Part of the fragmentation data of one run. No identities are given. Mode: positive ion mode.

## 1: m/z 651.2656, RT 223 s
ProductMz  Abundance
59.0554  5.7
62.0150  5.2
84.0815  6.2
142.9403  100.0
156.1030  8.9
184.0747  8.1
190.0880  8.3
219.1371  26.1
252.2347  7.0
255.1162  8.5
264.2692  8.6
299.1416  14.1
301.1202  13.9
413.1408  8.8
427.1547  12.9
562.4696  7.1

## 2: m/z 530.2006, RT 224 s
ProductMz  Abundance
154.9319  10.7
172.9427  40.2
190.9533  35.5
195.9588  31.4
213.9692  22.8
327.1628  6.9
345.1735  9.2
363.1841  7.2
407.1191  12.9
425.1302  35.4
426.1334  7.5
443.1409  100.0
444.1440  24.8
445.1419  7.4
466.1579  4.5
484.1679  4.8

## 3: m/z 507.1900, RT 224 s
ProductMz  Abundance
93.0708  9.4
115.9653  27.0
121.1010  42.5
123.1179  6.7
154.9338  9.9
172.9428  50.4
190.9560  53.9
195.9615  26.3
199.1143  20.5
202.1098  6.4
213.9690  53.4
216.1243  6.8
231.9818  7.1
270.1973  100.0
327.1286  7.9
345.1396  17.6
345.1783  10.8
425.1396  34.3
426.1466  7.6
443.1422  92.2
444.1533  28.9
461.1202  8.4

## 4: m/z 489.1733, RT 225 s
ProductMz  Abundance
81.0708  5.2
154.9338  5.1
172.9431  21.5
190.9535  28.8
195.9615  13.7
213.9730  5.9
302.2297  4.2
327.1692  12.6
345.1770  6.6
363.1884  6.2
407.1276  12.8
408.1277  5.1
425.1317  35.9
426.1410  6.5
443.1405  100.0
444.1523  18.8
445.1496  12.3

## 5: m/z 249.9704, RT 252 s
ProductMz  Abundance
81.0706  4.1
93.0708  6.7
107.0864  4.2
185.9279  25.3
203.9384  71.8
208.9439  61.1
226.9342  4.2
226.9542  100.0
227.9581  11.0

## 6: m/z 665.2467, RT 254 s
ProductMz  Abundance
84.0816  8.5
101.0237  11.9
162.0566  24.3
169.9305  6.3
172.0770  9.2
187.0892  11.8
188.0707  59.7
205.1003  32.4
232.0856  19.3
233.0929  56.8
241.1003  6.8
269.0942  7.8
291.1000  9.5
315.1014  100.0
315.1383  71.5
316.1036  20.8
316.1381  11.9
333.1122  22.2
494.2922  7.0
511.2066  8.3
529.2159  7.6
612.4512  7.9

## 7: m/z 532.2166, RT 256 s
ProductMz  Abundance
61.0377  6.7
89.0602  7.9
145.1020  9.0
154.9341  15.3
172.9453  98.2
183.1421  6.7
184.0760  51.5
190.9536  86.2
195.9589  100.0
213.9696  81.0
347.1922  7.2
357.2841  27.2
365.2038  11.0
422.1769  7.0
427.1528  39.2
428.1530  9.4
445.1617  15.6
446.1699  12.4
486.1935  15.3
496.1235  6.8

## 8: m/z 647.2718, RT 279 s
ProductMz  Abundance
184.0733  35.3
188.0728  4.1
299.1066  6.0
299.1381  100.0
300.1467  16.4

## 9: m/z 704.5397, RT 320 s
ProductMz  Abundance
86.0964  10.9
124.9998  4.7
184.0733  100.0
185.0769  13.8
186.0777  6.4

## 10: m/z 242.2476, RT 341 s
ProductMz  Abundance
55.0550  7.0
57.0703  12.5
67.0547  2.0
69.0702  13.6
70.0654  11.4
71.0829  1.7
71.0858  8.8
81.0705  4.6
83.0856  14.0
84.0809  14.0
85.1015  3.2
95.0863  4.4
97.1011  9.1
98.0974  1.6
109.1019  1.5
142.1610  6.9
163.1497  1.7
181.1613  2.3
186.2234  3.1
224.2401  4.4
226.1833  1.5
242.2512  100.0

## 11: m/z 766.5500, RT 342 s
ProductMz  Abundance
86.0964  23.9
124.9999  5.0
146.9818  30.7
184.0734  100.0
185.0769  4.9
583.4688  5.3

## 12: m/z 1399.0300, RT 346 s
ProductMz  Abundance
86.0964  57.3
146.9818  100.0
184.0736  42.3
621.4845  18.3
622.4996  8.5
745.4921  7.2
804.5643  8.6
805.5676  6.3

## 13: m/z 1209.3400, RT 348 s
ProductMz  Abundance
81.0707  6.0
86.0965  55.3
146.9818  67.7
184.0734  100.0

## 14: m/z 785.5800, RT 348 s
ProductMz  Abundance
86.0964  10.3
124.9998  4.6
184.0733  100.0
185.0768  15.3
186.0776  7.0

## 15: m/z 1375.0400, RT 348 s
ProductMz  Abundance
86.0964  33.2
146.9818  62.5
184.0734  100.0
597.4858  7.3
780.5529  5.8

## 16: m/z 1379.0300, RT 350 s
ProductMz  Abundance
86.0964  28.1
146.9818  42.4
184.0734  100.0
185.0769  8.1
621.4868  8.5

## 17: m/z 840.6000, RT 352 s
ProductMz  Abundance
69.0707  4.6
86.0964  27.6
146.9819  24.0
184.0734  100.0
185.0771  9.4
659.4977  4.1

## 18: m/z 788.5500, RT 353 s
ProductMz  Abundance
86.0964  17.8
125.0000  4.3
146.9819  12.6
184.0735  100.0
185.0770  9.1

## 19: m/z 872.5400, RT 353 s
ProductMz  Abundance
57.0706  5.5
67.0549  4.7
86.0973  41.5
95.0859  4.0
146.9818  66.1
184.0733  100.0
621.4998  14.2

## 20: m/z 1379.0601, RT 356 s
ProductMz  Abundance
86.0964  26.8
146.9818  51.3
184.0734  100.0
185.0795  4.0
598.4857  6.3
781.5562  4.7

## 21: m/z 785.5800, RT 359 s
ProductMz  Abundance
86.0964  11.6
124.9998  4.9
184.0733  100.0
185.0769  10.3

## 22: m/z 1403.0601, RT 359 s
ProductMz  Abundance
86.0964  45.8
95.0863  4.4
146.9819  100.0
184.0735  47.2
623.5069  8.6
806.5629  8.2

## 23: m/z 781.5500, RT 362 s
ProductMz  Abundance
86.0964  16.1
124.9998  5.5
146.9817  10.7
184.0733  100.0

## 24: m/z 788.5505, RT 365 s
ProductMz  Abundance
86.0964  18.7
124.9999  5.0
146.9818  13.4
184.0734  100.0
185.0769  9.3

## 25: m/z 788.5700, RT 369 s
ProductMz  Abundance
86.0964  15.8
146.9819  11.0
184.0734  100.0
185.0770  9.7

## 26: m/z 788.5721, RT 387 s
ProductMz  Abundance
86.0964  13.8
124.9997  4.3
146.9818  10.5
184.0734  100.0
185.0770  9.5

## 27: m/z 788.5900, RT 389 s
ProductMz  Abundance
86.0964  15.9
124.9997  4.8
146.9817  10.1
184.0733  100.0
185.0768  8.9

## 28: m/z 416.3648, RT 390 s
ProductMz  Abundance
150.0692  26.4
151.0753  100.0
152.0825  6.9
164.9156  4.0
191.1066  27.9
192.1113  5.2
343.6746  4.4
416.3643  88.8

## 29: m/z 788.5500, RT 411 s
ProductMz  Abundance
86.0964  16.8
124.9998  4.7
146.9817  11.7
184.0733  100.0
185.0768  8.8

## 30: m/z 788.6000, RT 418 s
ProductMz  Abundance
86.0964  15.0
146.9817  10.6
184.0733  100.0
185.0768  8.5

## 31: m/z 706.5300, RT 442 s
ProductMz  Abundance
86.0964  11.3
124.9998  6.4
184.0734  100.0
185.0769  12.8
186.0776  5.6

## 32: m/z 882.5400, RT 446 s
ProductMz  Abundance
81.0707  4.4
86.0963  49.6
95.0863  5.2
118.8800  4.1
146.9817  100.0
184.0754  27.4
579.7867  5.4
597.4955  18.6
780.5540  7.4

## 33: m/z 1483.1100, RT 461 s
ProductMz  Abundance
86.0964  44.2
146.9817  43.8
184.0733  100.0
198.0890  5.0
542.4908  14.9
543.4942  4.8
666.4822  7.0
725.5562  6.1

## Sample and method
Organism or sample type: Homo sapiens
Mass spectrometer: Q Exactive
Study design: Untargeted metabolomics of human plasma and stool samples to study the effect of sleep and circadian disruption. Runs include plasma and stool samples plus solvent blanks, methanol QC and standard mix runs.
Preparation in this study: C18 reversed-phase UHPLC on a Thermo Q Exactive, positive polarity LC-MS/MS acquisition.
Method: C18 RP-UHPLC, positive mode, Q Exactive
Material: blood plasma
Dataset: ONR HumanStudy
